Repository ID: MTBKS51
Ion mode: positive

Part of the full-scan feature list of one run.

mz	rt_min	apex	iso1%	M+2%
465.399	17.77	2.3e2	-	-
479.415	17.77	2.2e2	-	-
475.385	17.77	2.2e2	-	-
552.508	17.77	2.2e2	-	-
545.457	17.77	2.0e2	-	-
571.466	17.77	2.0e2	-	-
547.475	17.77	1.9e2	-	-
597.492	17.77	1.8e2	-	-
640.549	17.77	1.8e2	-	-
551.500	17.77	1.7e2	-	-
569.468	17.77	1.7e2	-	-
533.458	17.77	2.4e2	-	-
700.541	17.77	2.2e2	-	-
543.442	17.77	2.1e2	-	-
547.468	17.77	2.1e2	-	-
451.384	17.77	1.9e2	-	-
501.399	17.77	1.9e2	-	-
481.429	17.77	1.8e2	-	-
606.567	17.77	1.8e2	-	-
536.489	17.77	1.7e2	-	-
541.438	17.77	1.7e2	-	-
453.398	17.77	1.7e2	-	-
599.506	17.77	1.7e2	-	-
487.380	17.78	2.2e2	-	-
463.386	17.78	2.1e2	-	-
570.456	17.78	2.0e2	-	-
549.486	17.78	1.9e2	-	-
537.491	17.78	1.9e2	-	-
658.511	17.78	1.8e2	-	-
496.437	17.78	1.8e2	-	-
486.814	17.80	3.1e2	34	-
527.836	17.80	1.9e2	-	-
334.868	17.81	8.2e2	-	-
190.977	17.81	6.4e2	-	-
139.983	17.81	4.4e2	-	-
488.815	17.81	3.6e2	-	-
494.802	17.81	3.0e2	-	-
492.812	17.81	2.2e2	-	-
571.669	17.81	2.0e2	-	-
336.865	17.82	1.1e3	-	-
338.863	17.82	1.0e3	-	-
102.506	17.82	7.7e2	-	-
139.921	17.82	7.0e2	-	-
293.844	17.82	5.7e2	-	-
103.505	17.82	4.9e2	-	-
123.954	17.82	4.1e2	-	-
112.014	17.82	3.9e2	-	-
104.505	17.82	3.5e2	-	-
107.960	17.82	3.3e2	-	-
171.984	17.82	3.3e2	-	-
194.974	17.82	3.1e2	-	-
109.960	17.82	2.6e2	-	-
312.881	17.82	2.0e2	-	-
143.962	17.82	1.9e2	-	-
111.015	17.83	7.9e2	-	-
141.919	17.83	7.3e2	-	-
121.957	17.83	4.4e2	-	-
308.878	17.83	3.4e2	-	-
184.945	17.83	3.9e2	-	-
172.952	17.84	6.4e2	-	-
131.928	17.85	3.9e2	14	45
144.980	17.85	2.8e2	-	-
149.951	17.89	4.0e2	-	-
151.949	17.89	2.4e2	-	-
153.950	17.89	1.7e2	-	-
182.979	17.90	5.1e2	13	-
130.964	17.93	3.6e2	-	-
158.957	17.94	6.9e2	-	-
110.015	17.94	4.0e2	-	-
295.877	17.94	2.1e2	-	-
128.950	17.94	2.8e2	-	-
113.957	17.96	8.3e2	-	-
154.986	17.96	4.2e2	-	-
258.879	17.98	3.3e2	-	-
111.976	17.99	2.1e2	-	-
141.952	18.01	9.2e2	-	-
287.880	18.01	3.2e2	-	-
287.883	18.02	3.0e2	-	-
111.971	18.05	1.7e2	-	-
246.858	18.10	3.0e2	-	-
